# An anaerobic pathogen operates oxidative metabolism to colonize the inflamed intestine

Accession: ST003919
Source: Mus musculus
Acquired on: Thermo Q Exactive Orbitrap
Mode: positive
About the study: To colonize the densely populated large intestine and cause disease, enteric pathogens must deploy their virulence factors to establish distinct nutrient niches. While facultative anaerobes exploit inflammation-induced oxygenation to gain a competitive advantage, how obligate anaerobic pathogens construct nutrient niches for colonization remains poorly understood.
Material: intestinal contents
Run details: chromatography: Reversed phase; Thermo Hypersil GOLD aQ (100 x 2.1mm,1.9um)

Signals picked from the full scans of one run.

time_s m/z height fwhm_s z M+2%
969 74.0964 1.7e6 1 - -
970 84.0812 8.2e6 3 - -
971 80.0498 9.8e5 9 - -
971 118.0861 2.2e6 4 - -
971 83.0609 2.0e6 3 - -
972 84.0812 8.7e6 2 - -
973 118.0861 2.2e6 3 - -
974 84.0813 7.8e6 1 - -
974 83.0609 2.0e6 2 - -
974 84.0812 8.0e6 4 - -
974 302.3053 3.0e6 3 1 2
975 80.0498 9.5e5 3 - -
975 74.0964 1.7e6 2 - -
975 84.0812 7.3e6 2 - -
976 83.0608 1.9e6 2 - -
977 84.0812 7.2e6 1 - -
977 118.0862 2.2e6 2 - -
978 84.0812 8.1e6 4 - -
978 74.0964 1.9e6 6 - -
979 83.0609 1.8e6 4 - -
979 118.0862 2.2e6 2 - -
980 84.0812 7.3e6 2 - -
981 84.0812 7.1e6 2 - -
981 118.0861 2.3e6 2 - -
981 80.0498 1.0e6 4 - -
981 84.0812 7.6e6 1 - -
983 84.0812 7.3e6 1 - -
984 84.0812 8.0e6 1 - -
984 74.0964 2.1e6 5 - -
984 84.0812 7.9e6 3 - -
984 80.0497 1.0e6 4 - -
986 84.0812 7.6e6 1 - -
986 84.0812 8.1e6 1 - -
986 288.2532 1.6e6 3 1 1
987 84.0812 8.1e6 3 - -
987 118.0861 2.1e6 2 - -
987 83.0608 2.1e6 3 - -
987 371.3266 1.1e6 3 1 -
989 84.0812 8.1e6 1 1 -
989 118.0861 2.2e6 2 - -
990 80.0498 1.1e6 7 - -
992 84.0812 7.4e6 2 - -
992 249.1849 1.1e6 3 1 1
993 84.0812 8.0e6 3 - -
993 80.0498 1.1e6 12 - -
994 500.2769 1.0e6 3 1 5
994 357.2785 1.2e6 3 1 3
994 302.2324 9.3e5 12 - -
995 84.0812 7.8e6 2 - -
995 118.0861 2.3e6 9 - -
995 83.0608 2.1e6 7 1 -
997 83.0608 2.1e6 6 - -
997 84.0812 7.7e6 2 - -
998 74.0964 2.7e6 2 - -
998 92.0372 8.9e5 22 - -
998 74.0964 2.4e6 2 - -
999 84.0812 7.8e6 2 - -
999 74.0964 3.1e6 2 - -
1000 84.0812 7.8e6 1 - -
1001 84.0812 7.8e6 1 - -
1001 74.0963 2.5e6 1 - -
1003 84.0812 7.2e6 1 - -
1003 84.0812 8.7e6 2 - -
1004 74.0964 2.7e6 2 - -
1004 84.0812 8.3e6 1 1 -
1006 118.0862 1.8e6 3 - -
1006 83.0609 1.6e6 1 1 -
1006 84.0812 8.1e6 6 - -
1006 203.1431 1.2e6 2 1 1
1007 83.0609 2.1e6 3 - -
1008 258.2791 2.7e6 3 1 1
1008 87.0808 8.7e5 37 - -
1009 74.0964 3.1e6 11 - -
1010 83.0608 1.6e6 2 - -
1010 84.0812 7.2e6 1 - -
1011 84.0812 7.5e6 2 - -
1011 118.0861 2.1e6 4 - -
1012 74.0964 3.0e6 2 - -
1012 83.0609 1.9e6 3 - -
1014 84.0812 8.0e6 2 - -
1014 74.0964 3.2e6 1 1 -
1014 80.0498 1.1e6 10 - -
1015 74.0964 3.7e6 5 1 -
1015 118.0861 1.9e6 1 - -
1015 83.0608 2.0e6 1 - -
1015 84.0812 8.2e6 3 - -
1015 118.0862 1.9e6 2 - -
1017 83.0609 2.0e6 5 - -
1018 84.0812 7.2e6 2 - -
1018 118.0862 2.1e6 2 - -
1019 83.0608 1.9e6 3 - -
1020 84.0812 7.8e6 1 - -
1020 83.0609 1.9e6 1 - -
1021 118.0861 2.1e6 3 - -
1021 83.0608 1.9e6 1 - -
1022 84.0812 7.6e6 2 - -
1022 84.0812 7.1e6 1 - -
1022 118.0861 2.0e6 4 - -
1023 74.0964 2.9e6 2 - -
1023 83.0609 1.9e6 2 - -
1023 80.0498 1.1e6 9 - -
1024 84.0812 7.8e6 1 - -
1024 74.0964 3.1e6 2 - -
1024 83.0609 1.8e6 2 - -
1025 84.0812 7.5e6 2 - -
1025 80.0498 1.1e6 2 - -
1026 74.0964 3.1e6 3 - -
1026 200.2009 2.1e6 3 1 1
1026 84.0812 7.9e6 2 - -
1026 83.0609 2.1e6 3 - -
1027 118.0861 2.0e6 1 - -
1027 84.0812 6.8e6 1 - -
1028 84.0813 7.3e6 1 - -
1028 118.0861 2.1e6 3 - -
1029 74.0964 3.1e6 2 - -
1029 84.0812 7.4e6 1 - -
1029 83.0609 2.0e6 3 - -
1029 74.0964 3.2e6 5 - -
1030 84.0812 7.3e6 2 - -
1031 118.0861 2.0e6 3 - -
1032 84.0812 7.4e6 1 - -
1032 118.0860 1.8e6 1 - -
1032 502.2926 1.4e6 3 1 5
1032 92.0372 9.6e5 34 - -
1033 84.0812 7.5e6 2 - -
1033 83.0608 2.2e6 5 - -
1033 118.0861 2.0e6 2 - -
1033 74.0964 2.9e6 2 - -
1034 83.0609 1.7e6 1 - -
1036 74.0964 3.1e6 4 - -
1036 83.0608 2.1e6 3 - -
1036 84.0812 8.3e6 4 - -
1037 84.0812 7.1e6 1 - -
1037 584.3971 1.2e6 4 1 7
1037 162.0761 9.0e5 23 - -
1038 193.1588 1.4e6 4 1 -
1038 84.0812 7.7e6 2 - -
1038 118.0861 2.7e6 3 1 -
1038 80.0498 1.2e6 15 - -
1038 162.0761 9.4e5 3 - -
1040 74.0963 3.0e6 1 - -
1040 311.1261 1.1e6 9 - -
1040 83.0609 2.1e6 2 - -
1041 84.0812 7.6e6 1 - -
1041 118.0861 2.6e6 2 - -
1041 74.0964 3.3e6 2 - -
1041 267.1718 9.6e5 3 1 -
1041 84.0812 7.6e6 1 - -
1042 74.0964 3.2e6 4 - -
1042 84.0813 6.7e6 2 - -
1043 83.0609 2.2e6 3 - -
1044 84.0812 7.7e6 2 1 -
1044 84.0812 7.4e6 1 1 -
1044 83.0608 2.1e6 1 - -
1046 83.0608 1.9e6 2 - -
1047 267.1718 1.3e6 3 1 -
1047 83.0608 2.0e6 2 - -
1048 80.0498 1.4e6 4 - -
1048 74.0964 3.0e6 2 - -
1048 118.0861 1.9e6 1 - -
1049 84.0812 6.9e6 2 - -
1050 74.0964 3.6e6 1 1 -
1050 74.0964 4.1e6 1 1 -
1051 92.0372 9.7e5 14 - -
1052 84.0812 7.7e6 2 - -
1053 80.0498 1.3e6 4 - -
1055 84.0812 6.4e6 1 - -
1055 84.0812 6.9e6 1 - -
1055 84.0812 6.6e6 1 - -
1056 80.0498 1.2e6 2 - -
1057 84.0812 7.6e6 2 - -
1057 74.0964 3.0e6 2 - -
1057 80.0498 1.3e6 2 - -
1058 84.0812 7.3e6 2 1 -
1059 80.0498 1.3e6 4 - -
1059 84.0812 7.5e6 2 - -
1059 83.0609 2.2e6 12 - -
1060 118.0862 1.9e6 5 - -
1061 84.0812 7.1e6 2 - -
1061 83.0609 1.4e6 1 1 -
1062 118.0862 1.9e6 4 - -
1062 84.0812 6.7e6 1 1 -
1062 83.0609 2.1e6 4 - -
1062 80.0498 1.3e6 3 - -
1063 84.0812 7.3e6 2 1 -
1063 74.0964 3.0e6 6 - -
1065 84.0812 7.1e6 1 - -
1065 118.0861 1.8e6 2 - -
1066 84.0812 7.0e6 3 1 -
1066 74.0964 3.1e6 3 - -
1067 118.0861 1.9e6 3 - -
1068 84.0812 7.1e6 2 - -
1068 74.0964 3.0e6 3 - -
1068 83.0609 2.0e6 3 - -
1068 74.0964 3.1e6 2 - -
1068 83.0609 1.8e6 1 - -
1069 80.0498 1.3e6 5 - -
1069 74.0964 3.0e6 2 1 -
1069 118.0861 1.9e6 2 - -
1070 74.0964 2.9e6 1 - -
1071 74.0964 2.9e6 1 - -
1072 74.0964 2.9e6 1 - -
1072 80.0498 1.3e6 3 - -
1073 84.0812 7.3e6 6 - -
1073 83.0609 2.2e6 4 - -
1073 74.0964 2.9e6 2 - -
1073 304.2998 3.0e6 3 1 2
1074 84.0812 7.0e6 2 - -
1075 74.0964 3.3e6 5 - -
1075 118.0861 1.9e6 2 - -
1076 84.0812 7.2e6 2 - -
1076 83.0609 2.2e6 4 - -
1077 80.0498 1.4e6 4 - -
1078 74.0964 3.2e6 3 - -
1078 118.0861 1.8e6 2 - -
1078 74.0964 3.2e6 4 - -
1079 83.0608 2.0e6 1 - -
1080 118.0862 1.8e6 2 - -
1080 84.0812 6.8e6 2 - -
1080 83.0609 2.1e6 6 1 -
1080 480.3084 1.5e6 3 1 3
1081 118.0861 1.7e6 1 - -
1081 80.0498 1.4e6 3 - -
1082 84.0812 7.1e6 3 1 -
1082 74.0964 3.1e6 2 - -
1083 87.0808 9.0e5 87 - -
1083 80.0498 1.5e6 4 - -
1083 111.0201 8.6e5 38 - -
1084 84.0812 6.8e6 1 - -
1084 84.0812 6.9e6 3 - -
1084 74.0964 3.2e6 2 - -
1084 496.3395 1.3e6 4 1 -
1085 118.0861 1.7e6 1 - -
1086 83.0609 1.6e6 2 - -
1086 84.0812 6.8e6 2 - -
1086 74.0964 3.2e6 1 1 -
1087 84.0812 6.8e6 2 - -
1088 74.0964 3.4e6 4 - -
1088 118.0861 1.9e6 2 - -
1088 80.0498 1.4e6 2 - -
1088 92.0372 1.1e6 37 - -
1088 111.0201 9.0e5 7 - -
1088 84.0812 6.5e6 1 - -
1088 162.0761 8.9e5 8 - -
1089 84.0812 6.4e6 2 - -
1089 118.0862 1.8e6 2 - -
1089 74.0964 3.3e6 1 - -
1090 74.0964 3.3e6 1 - -
1090 118.0861 1.8e6 2 - -
1091 80.0498 1.4e6 4 - -
1091 84.0812 7.0e6 3 - -
1091 74.0964 3.3e6 1 - -
1091 162.0761 8.6e5 6 - -
1091 83.0608 2.1e6 2 1 -
1092 84.0812 6.9e6 1 - -
1092 111.0201 9.6e5 3 - -
1092 324.2167 8.9e5 3 1 -
1092 279.1590 2.4e6 3 1 1
1093 92.0372 1.0e6 9 - -
1094 118.0860 1.6e6 2 - -
1094 84.0811 6.3e6 1 - -
1095 84.0812 6.6e6 1 - -
1095 111.0201 9.6e5 2 - -
1095 149.0233 8.7e5 2 1 -
1096 74.0964 3.2e6 2 - -
1096 84.0812 6.8e6 4 - -
1096 149.0234 9.3e5 2 1 -
1097 74.0964 3.3e6 2 - -
1097 118.0861 1.8e6 2 - -
1097 74.0964 3.3e6 1 - -
1097 80.0497 1.5e6 6 - -
1098 162.0761 8.7e5 6 - -
1098 74.0964 3.1e6 1 - -
1098 84.0812 6.5e6 3 1 -
1099 118.0862 1.8e6 7 - -
1100 74.0964 3.2e6 3 - -
1100 84.0812 6.1e6 1 - -
1100 83.0608 2.2e6 12 - -
1101 74.0964 3.0e6 1 - -
1101 84.0812 6.4e6 2 - -
1101 80.0498 1.5e6 2 - -
1102 84.0812 6.1e6 1 - -
1102 83.0609 1.8e6 2 - -
1102 92.0372 1.0e6 3 - -
1103 80.0498 1.5e6 6 - -
1104 84.0812 6.7e6 1 1 -
1104 74.0964 3.3e6 4 - -
1104 83.0609 2.1e6 3 - -
1105 80.0498 1.5e6 2 - -
1105 84.0812 6.4e6 4 - -
1105 74.0964 3.2e6 2 - -
1106 80.0498 1.6e6 4 - -
1107 84.0812 6.4e6 3 - -
1107 83.0609 2.1e6 5 - -
1107 74.0964 3.3e6 1 - -
1107 74.0964 3.4e6 2 - -
1108 74.0964 3.4e6 3 - -
1109 111.0201 1.1e6 4 - -
1109 84.0812 6.1e6 1 - -
1109 74.0964 3.4e6 2 - -
1110 84.0812 6.3e6 1 - -
1110 80.0498 1.4e6 1 - -
1111 111.0201 1.2e6 2 - -
1112 84.0812 6.2e6 2 - -
1112 118.0862 1.7e6 1 - -
1112 118.0861 1.8e6 2 - -
1112 84.0812 6.1e6 1 - -
1113 84.0812 6.7e6 3 - -
1113 83.0609 2.0e6 4 - -
1113 162.0761 9.2e5 5 - -
1114 118.0861 1.7e6 2 - -
1114 74.0964 3.2e6 2 - -
1115 118.0861 1.7e6 1 - -
1115 83.0609 2.1e6 4 - -
1116 84.0812 6.4e6 3 - -
1117 80.0498 1.5e6 2 - -
1117 162.0761 8.6e5 3 - -
1117 118.0861 1.7e6 2 - -
1117 92.0372 1.1e6 16 - -
1118 84.0812 6.2e6 2 - -
1118 74.0964 3.6e6 5 - -
1118 118.0861 1.7e6 1 - -
1120 74.0964 3.6e6 2 - -
1120 111.0201 1.2e6 1 - -
1120 84.0812 5.7e6 1 - -
1121 80.0498 1.6e6 5 - -
1121 84.0812 6.3e6 2 - -
1121 118.0861 1.7e6 4 - -
1121 162.0761 8.6e5 5 - -
1122 74.0964 3.7e6 3 - -
1122 83.0609 2.3e6 6 - -
1122 80.0498 1.5e6 2 - -
1123 111.0201 1.5e6 7 - -
1124 84.0812 6.2e6 2 - -
1124 74.0964 3.7e6 3 - -
1124 80.0498 1.6e6 4 - -
1124 84.0812 6.2e6 3 - -
1125 83.0609 2.1e6 2 - -
1125 84.0812 5.9e6 1 - -
1126 84.0812 6.4e6 4 - -
1127 118.0862 1.8e6 6 - -
1127 74.0964 3.7e6 3 1 -
1127 162.0761 8.9e5 8 - -
1128 80.0498 1.6e6 1 - -
1129 118.0862 1.7e6 4 - -
1129 84.0812 5.7e6 2 - -
1130 74.0964 3.6e6 1 - -
1131 74.0964 3.7e6 2 - -
1132 74.0964 3.5e6 1 - -
1132 80.0498 1.5e6 2 - -
1132 83.0609 1.9e6 1 - -
1133 84.0812 6.3e6 6 1 -
1133 83.0609 1.9e6 1 - -
1133 118.0862 1.7e6 4 - -
1134 80.0498 1.4e6 2 - -
1134 74.0964 3.9e6 2 - -
1134 80.0498 1.6e6 2 - -
1134 369.3515 1.2e6 35 1 -
1134 162.0761 9.2e5 5 - -
1135 74.0964 3.6e6 2 - -
1135 83.0608 2.0e6 2 - -
1137 84.0812 6.0e6 2 - -
1137 74.0964 3.9e6 2 - -
1138 74.0964 3.8e6 1 - -
1138 74.0964 3.8e6 1 - -
1139 83.0609 1.7e6 2 1 -
1140 118.0861 1.7e6 7 - -
1140 92.0372 1.1e6 12 - -
1140 162.0761 8.7e5 4 - -
1140 84.0812 6.1e6 4 - -
1140 83.0609 2.0e6 3 - -
1140 111.0201 1.4e6 3 - -
1141 84.0812 5.8e6 3 - -
1141 74.0964 3.9e6 3 - -
1141 80.0498 1.6e6 3 - -
1142 74.0964 3.8e6 2 1 -
1142 111.0202 1.4e6 8 - -
1142 83.0609 1.5e6 1 - -
1142 80.0498 1.5e6 1 1 -
1143 259.2057 9.3e5 3 1 2
1143 74.0964 3.8e6 2 - -
1144 84.0812 6.3e6 3 1 -
1144 74.0964 3.7e6 1 - -
1144 84.0812 5.8e6 3 - -
1145 83.0609 2.0e6 1 - -
1145 74.0964 3.6e6 1 - -
1145 162.0761 8.6e5 3 - -
1145 80.0498 1.4e6 2 - -
1146 74.0964 3.5e6 1 - -
1146 92.0372 1.0e6 3 - -
1147 84.0812 6.0e6 1 - -
1147 448.2905 1.2e6 3 1 4
1147 403.2327 1.0e6 3 1 3
1147 83.0609 2.0e6 4 - -
1148 118.0862 1.8e6 4 - -
1148 74.0964 3.6e6 5 - -
1148 162.0762 8.6e5 3 - -
1149 118.0862 1.7e6 2 - -
1149 162.0761 8.6e5 4 - -
1150 83.0609 2.0e6 4 1 -
